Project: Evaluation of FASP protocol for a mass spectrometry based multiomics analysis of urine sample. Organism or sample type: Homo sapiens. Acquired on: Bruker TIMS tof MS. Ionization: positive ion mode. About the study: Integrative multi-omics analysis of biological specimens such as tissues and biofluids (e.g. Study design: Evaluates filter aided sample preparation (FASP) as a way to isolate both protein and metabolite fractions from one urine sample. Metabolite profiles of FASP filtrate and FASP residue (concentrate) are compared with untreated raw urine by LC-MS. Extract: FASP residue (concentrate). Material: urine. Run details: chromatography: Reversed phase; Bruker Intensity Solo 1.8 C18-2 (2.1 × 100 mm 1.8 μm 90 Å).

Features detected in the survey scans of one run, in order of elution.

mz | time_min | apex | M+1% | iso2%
243.1330 | 5.56 | 4.6e3 | - | -
746.1944 | 5.56 | 4.5e3 | 40 | 31
261.1227 | 5.56 | 4.2e3 | - | -
224.1275 | 5.56 | 4.0e3 | - | -
711.1012 | 5.56 | 3.3e3 | 49 | -
935.9334 | 5.56 | 2.5e3 | 63 | -
710.8495 | 5.56 | 2.4e3 | 108 | -
376.1700 | 5.57 | 1.0e4 | 22 | -
213.0974 | 5.57 | 6.6e3 | - | -
67.0288 | 5.57 | 6.2e3 | - | -
315.1902 | 5.57 | 5.1e3 | - | -
170.0797 | 5.57 | 5.0e3 | - | -
248.1130 | 5.57 | 3.3e3 | - | -
437.2091 | 5.57 | 2.6e3 | - | -
267.0966 | 5.57 | 2.2e3 | - | -
42.0339 | 5.58 | 4.3e3 | - | -
310.1748 | 5.58 | 4.0e3 | 25 | -
83.0603 | 5.58 | 4.0e3 | - | -
69.0444 | 5.58 | 3.2e3 | - | -
235.0790 | 5.58 | 3.0e3 | - | -
272.1255 | 5.58 | 2.9e3 | - | -
440.1541 | 5.58 | 2.7e3 | - | -
230.0473 | 5.58 | 2.6e3 | - | -
150.0767 | 5.58 | 2.5e3 | - | -
292.1536 | 5.58 | 2.5e3 | - | -
318.1172 | 5.58 | 2.3e3 | - | -
361.1705 | 5.58 | 6.1e3 | - | -
370.1124 | 5.58 | 4.5e3 | 21 | -
459.1054 | 5.58 | 4.3e3 | 24 | -
163.0605 | 5.58 | 3.5e3 | - | -
235.1065 | 5.58 | 3.4e3 | - | -
195.1122 | 5.58 | 3.0e3 | - | -
757.3492 | 5.58 | 2.3e3 | 51 | -
263.1014 | 5.59 | 7.6e3 | 19 | -
165.1380 | 5.59 | 5.3e3 | - | -
671.7905 | 5.59 | 4.8e3 | 44 | -
110.0709 | 5.59 | 4.6e3 | - | -
285.1264 | 5.59 | 3.9e3 | - | -
469.7362 | 5.59 | 3.7e3 | 53 | -
152.0335 | 5.59 | 3.0e3 | - | -
177.1015 | 5.59 | 2.6e3 | - | -
283.1650 | 5.59 | 2.4e3 | - | -
281.1327 | 5.59 | 2.2e3 | - | -
368.2278 | 5.60 | 1.0e4 | 16 | -
192.1011 | 5.60 | 7.2e3 | 16 | -
231.1696 | 5.60 | 7.2e3 | 17 | -
756.5960 | 5.60 | 5.6e3 | 63 | -
551.2330 | 5.60 | 4.9e3 | 39 | -
124.0386 | 5.60 | 4.5e3 | - | -
412.1569 | 5.60 | 4.2e3 | 25 | -
671.5402 | 5.60 | 3.3e3 | 99 | -
269.1490 | 5.60 | 3.3e3 | - | -
82.0650 | 5.60 | 3.1e3 | - | -
1073.7340 | 5.60 | 2.5e3 | 38 | -
129.0653 | 5.61 | 6.4e3 | - | -
84.0806 | 5.61 | 6.4e3 | - | -
314.0904 | 5.61 | 5.7e3 | - | -
72.0805 | 5.61 | 5.6e3 | - | -
152.0700 | 5.61 | 3.9e3 | - | -
1073.9836 | 5.61 | 3.6e3 | - | -
236.0910 | 5.61 | 3.4e3 | - | -
535.2383 | 5.61 | 3.2e3 | 43 | -
84.0442 | 5.61 | 2.9e3 | - | -
817.3975 | 5.61 | 2.9e3 | 52 | -
423.1966 | 5.61 | 2.8e3 | - | -
158.0958 | 5.61 | 2.5e3 | - | -
219.1121 | 5.62 | 9.9e3 | - | -
259.2008 | 5.62 | 6.0e3 | 20 | -
208.1325 | 5.62 | 5.7e3 | - | -
756.3453 | 5.62 | 3.4e3 | 134 | -
206.0428 | 5.62 | 2.7e3 | - | -
94.0647 | 5.62 | 2.6e3 | - | -
80.0492 | 5.62 | 2.4e3 | - | -
228.1125 | 5.62 | 2.4e3 | - | -
264.0856 | 5.63 | 1.1e4 | 17 | -
147.0758 | 5.63 | 4.8e3 | - | -
107.0487 | 5.63 | 4.6e3 | - | -
176.1063 | 5.63 | 4.2e3 | - | -
156.0761 | 5.63 | 2.5e3 | - | -
398.1297 | 5.63 | 2.4e3 | - | -
496.1478 | 5.63 | 2.1e3 | - | -
229.1173 | 5.64 | 1.0e4 | 12 | -
1153.5348 | 5.64 | 5.3e3 | 197 | -
459.1705 | 5.64 | 5.1e3 | 29 | -
527.2334 | 5.64 | 3.6e3 | 33 | -
212.0913 | 5.64 | 3.1e3 | - | -
226.0882 | 5.64 | 3.0e3 | - | -
328.1380 | 5.64 | 3.0e3 | - | -
869.6529 | 5.64 | 3.0e3 | 68 | -
295.1263 | 5.64 | 2.7e3 | - | -
869.9043 | 5.64 | 2.5e3 | 42 | -
290.1949 | 5.64 | 2.5e3 | - | -
883.9085 | 5.64 | 2.3e3 | 77 | -
526.1031 | 5.64 | 2.3e3 | - | -
243.1693 | 5.64 | 2.3e3 | - | -
1074.2349 | 5.64 | 2.1e3 | - | -
348.1752 | 5.65 | 7.4e3 | 18 | -
865.4029 | 5.65 | 5.6e3 | 157 | -
373.0975 | 5.65 | 4.0e3 | 22 | -
330.1645 | 5.65 | 2.8e3 | 24 | -
